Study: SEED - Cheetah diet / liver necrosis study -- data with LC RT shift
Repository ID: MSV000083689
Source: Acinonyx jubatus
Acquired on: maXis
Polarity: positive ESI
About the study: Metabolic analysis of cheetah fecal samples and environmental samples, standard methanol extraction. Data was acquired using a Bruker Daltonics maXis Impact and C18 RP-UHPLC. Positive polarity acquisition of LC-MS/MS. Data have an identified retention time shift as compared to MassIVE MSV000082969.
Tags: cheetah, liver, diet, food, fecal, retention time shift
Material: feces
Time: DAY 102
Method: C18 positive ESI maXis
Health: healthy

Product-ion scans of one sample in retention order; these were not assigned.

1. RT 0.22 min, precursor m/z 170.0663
68.983 100
69.983 4
70.980 13
81.019 7
82.013 10
84.961 62
86.993 85
87.996 15
88.952 6
88.990 9
95.061 24
96.068 11
96.989 21
99.030 19
100.028 11
101.028 5
102.969 5
103.972 4
105.003 45
106.005 10
107.002 8
110.009 30
110.077 4
111.010 6
112.006 6
117.040 14
118.033 4
119.040 5
123.013 9
127.024 5
128.020 33
129.017 5
130.018 7
134.060 13
146.034 11
163.046 4

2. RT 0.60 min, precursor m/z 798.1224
159.091 3
160.076 100
161.079 12
177.103 93
178.105 8
622.031 9

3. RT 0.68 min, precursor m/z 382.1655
84.960 5
138.023 6
156.033 11
174.044 8
184.028 100
185.031 8
202.038 86
203.044 6
220.049 28
283.096 13
301.107 4

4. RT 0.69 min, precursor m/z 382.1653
84.960 5
138.022 5
156.033 11
174.043 6
184.028 100
185.032 6
202.038 89
203.044 6
220.050 31
283.096 18
301.106 4

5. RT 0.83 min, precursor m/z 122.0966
77.040 30
78.044 6
79.055 32
80.056 4
95.050 11
103.054 73
104.059 13
105.045 7
105.070 100
106.074 14

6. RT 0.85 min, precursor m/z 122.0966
77.039 43
79.054 43
80.059 4
81.032 5
95.049 5
103.055 77
104.058 9
105.046 9
105.070 100
106.074 19

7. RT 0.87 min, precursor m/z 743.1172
105.069 16
122.096 13
622.029 100
623.034 13
624.037 3
644.013 4

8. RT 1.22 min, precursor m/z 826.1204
188.070 33
189.073 4
205.098 14
622.028 100
623.031 18

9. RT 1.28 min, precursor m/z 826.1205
188.072 29
205.097 12
622.030 100
623.031 15

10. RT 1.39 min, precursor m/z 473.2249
72.083 3
116.070 9
120.043 4
122.062 4
129.104 6
167.083 3
177.066 4
188.072 4
195.077 68
196.075 4
213.121 4
215.137 7
223.071 100
224.075 23
225.074 3
294.144 12
310.150 4
322.139 11

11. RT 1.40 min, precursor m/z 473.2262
116.070 10
166.051 5
189.086 3
195.076 64
196.082 5
213.087 4
215.137 3
223.072 100
224.075 15
294.146 6
322.142 4

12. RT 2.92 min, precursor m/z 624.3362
477.990 4
540.007 12
558.017 4
622.028 100

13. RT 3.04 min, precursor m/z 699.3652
86.060 5
143.082 5
171.077 18
228.098 16
285.116 6
302.171 52
303.174 4
341.184 4
359.192 17
360.195 3
370.208 6
398.168 10
416.178 3
416.210 4
483.257 8
511.253 7
529.260 100
530.263 29
531.269 5
699.368 15

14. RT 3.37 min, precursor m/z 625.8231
158.092 4
186.089 5
299.170 3
393.970 4
455.987 4
477.989 5
540.005 10
541.008 9
559.021 3
622.030 55
623.033 100
624.034 19

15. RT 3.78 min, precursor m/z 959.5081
86.095 3
101.070 5
129.102 3
143.086 3
173.093 7
185.090 4
216.099 10
228.134 9
229.126 4
230.115 8
234.126 4
246.145 11
262.118 8
295.142 13
313.151 13
316.152 5
331.167 4
333.174 6
375.205 10
376.203 3
412.220 4
415.187 4
430.228 100
431.232 24
432.232 7
446.236 4
543.315 8
544.311 4
744.388 3
744.896 5
959.501 10

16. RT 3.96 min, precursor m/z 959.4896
185.093 3
216.097 10
228.134 9
229.120 7
234.127 5
246.145 10
262.120 8
295.142 12
313.150 14
314.154 3
329.183 3
333.179 6
375.204 7
384.228 3
412.218 5
413.207 7
430.230 100
431.232 18
446.245 4
543.316 7
758.405 5

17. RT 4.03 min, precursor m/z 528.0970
255.066 27
256.069 3
274.038 46
275.042 3
277.047 100
278.051 10
283.044 33
284.046 3
293.012 5
311.024 7
329.033 10

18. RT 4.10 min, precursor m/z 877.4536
70.064 12
72.081 6
120.079 5
187.111 4
230.112 5
252.133 8
253.139 5
254.150 5
257.143 4
279.135 100
280.138 8
285.137 7
302.147 35
303.157 7
312.149 7
323.209 26
330.172 8
331.179 4
344.194 6
351.203 54
352.205 7
415.262 4
433.195 5
443.251 18
455.228 4
464.285 5
475.204 4
546.291 4
574.289 10
629.329 68
630.290 5
630.336 23
631.330 5
700.278 6
799.334 8
875.433 10

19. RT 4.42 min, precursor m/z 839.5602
185.130 12
199.180 11
215.139 44
227.178 12
230.110 6
245.131 7
286.177 41
287.179 7
298.213 9
299.215 8
310.213 29
311.221 9
328.225 40
371.264 12
381.248 17
382.253 9
399.263 55
400.264 14
411.295 6
413.311 10
423.304 15
441.314 20
442.315 9
449.316 6
484.350 12
485.350 7
494.335 53
495.339 9
512.346 100
513.350 25
597.428 8
607.414 16
608.422 8
625.428 51
626.432 24
839.553 5

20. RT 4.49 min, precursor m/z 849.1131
271.061 75
272.064 13
309.009 26
310.009 5
327.019 24
328.020 5
345.029 37
346.028 5
363.040 40
364.046 5
444.036 6
464.284 10
465.290 4
565.069 8
579.060 100
580.064 31
581.069 7
597.071 56
598.074 20
599.072 4

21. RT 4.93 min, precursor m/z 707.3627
303.172 4
356.272 5
357.278 4
374.276 4
608.275 3
707.363 100

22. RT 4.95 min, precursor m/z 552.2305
107.089 6
145.103 12
147.115 11
149.132 5
161.136 7
175.111 10
176.112 5
184.074 7
201.162 6
215.178 17
245.153 10
301.157 9
309.259 67
310.261 19
337.252 31
355.263 62
356.262 24
373.271 42
374.279 14
393.215 8
395.226 100
396.233 20
411.216 14
412.222 7
413.237 96
414.240 21
426.325 8
431.246 22
491.177 7
493.193 72
494.203 13
509.179 6
511.202 42
512.212 8
527.200 6
549.345 7

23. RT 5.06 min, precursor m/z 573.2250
158.963 4
164.918 7
166.085 18
167.096 5
283.060 14
396.225 4
430.132 3
448.140 100
449.146 36
450.145 7
529.198 4

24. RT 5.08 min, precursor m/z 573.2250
164.921 4
166.085 21
167.089 4
283.063 17
430.128 3
448.140 100
449.146 28
450.148 7
571.250 3

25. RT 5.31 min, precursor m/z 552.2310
107.086 4
121.101 3
133.101 4
135.119 4
147.117 7
149.134 4
161.133 4
163.148 5
175.109 4
335.044 3
357.279 26
395.227 84
396.230 18
397.237 6
411.223 4
413.238 100
414.241 25
415.245 5
431.249 31
432.253 7
449.258 8
450.261 3
493.195 89
494.195 27
495.193 7
511.203 93
512.207 32
513.201 12
529.213 80
530.218 23
531.218 6
532.216 4
547.227 14
548.231 5

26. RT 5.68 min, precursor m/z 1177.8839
339.269 6
357.279 100
358.283 27
359.285 4
375.289 26
376.293 7

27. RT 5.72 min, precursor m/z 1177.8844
357.279 100
358.285 23
375.291 18
376.291 5

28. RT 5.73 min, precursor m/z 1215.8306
805.531 4
821.521 11
822.532 5
823.539 100
824.542 50
825.545 15
826.547 4

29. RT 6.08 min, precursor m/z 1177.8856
339.269 6
357.280 100
358.283 27
359.286 3
375.290 19
376.293 5
767.583 3
785.593 16
786.596 9

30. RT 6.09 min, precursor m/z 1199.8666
415.283 100
416.286 26
417.289 4
433.294 11
807.574 18
808.578 9

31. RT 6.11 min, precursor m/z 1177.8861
339.269 8
357.280 100
358.283 33
359.286 4
375.290 22
376.294 6
767.583 3
785.593 16
786.597 9

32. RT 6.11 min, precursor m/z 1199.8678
413.267 5
415.283 100
416.287 26
417.290 4
433.293 11
807.575 16
808.578 9

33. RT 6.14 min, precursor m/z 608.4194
161.133 5
175.148 4
201.164 4
215.179 7
221.156 5
243.210 3
247.171 4
261.185 4
275.202 3
337.253 6
339.270 4
355.265 7
357.280 100
358.284 28
359.286 5
392.258 4
394.265 4
401.250 7
401.752 3
402.259 7
410.259 9
410.764 5
411.264 9
412.273 5
413.238 7
429.232 33
430.235 9
431.247 27
432.251 8
447.243 37
448.247 6
449.258 24
450.261 9
465.256 7
467.268 12

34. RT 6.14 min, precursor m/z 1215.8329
429.235 7
430.234 4
431.261 4
435.248 18
437.266 9
447.239 12
448.248 3
449.256 3
467.264 3
626.888 4
628.396 3
819.522 8
820.506 14
821.522 79
822.526 41
823.537 100
824.543 54
825.546 20
826.536 5
827.546 9
828.545 4
829.556 8

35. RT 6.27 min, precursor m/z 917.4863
917.489 100

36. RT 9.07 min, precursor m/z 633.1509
223.064 7
224.067 5
227.038 5
248.299 8
283.049 5
285.010 5
287.012 5
299.067 4
355.068 7
356.063 5
357.066 10
360.029 6
361.029 5
633.149 100

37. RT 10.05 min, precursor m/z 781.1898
193.086 2
209.076 3
224.065 3
239.128 3
299.065 6
302.057 2
343.020 2
355.070 7
356.071 7
357.070 14
358.075 3
360.060 2
361.028 3
381.164 2
430.090 3
777.391 3
781.186 100

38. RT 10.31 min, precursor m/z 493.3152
80.947 8
123.042 12
163.074 7
179.067 9
181.082 5
197.080 7
209.078 7
274.799 7
318.793 16
334.807 7
336.804 12
408.790 8
490.314 6
491.328 10
493.313 100

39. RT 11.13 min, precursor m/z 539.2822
103.016 6
123.042 18
147.002 7
168.039 7
175.036 6
179.070 8
181.082 10
197.084 8
209.079 8
211.094 7
223.096 7
235.129 6
237.107 6
239.122 5
251.124 7
252.129 7
277.143 6
282.283 20
291.157 7
293.134 6
295.110 9
295.154 6
309.121 7
311.144 6
351.176 6
363.178 6
423.203 5
536.610 8
537.261 23
537.340 100
537.404 10

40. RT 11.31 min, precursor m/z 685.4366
685.436 100
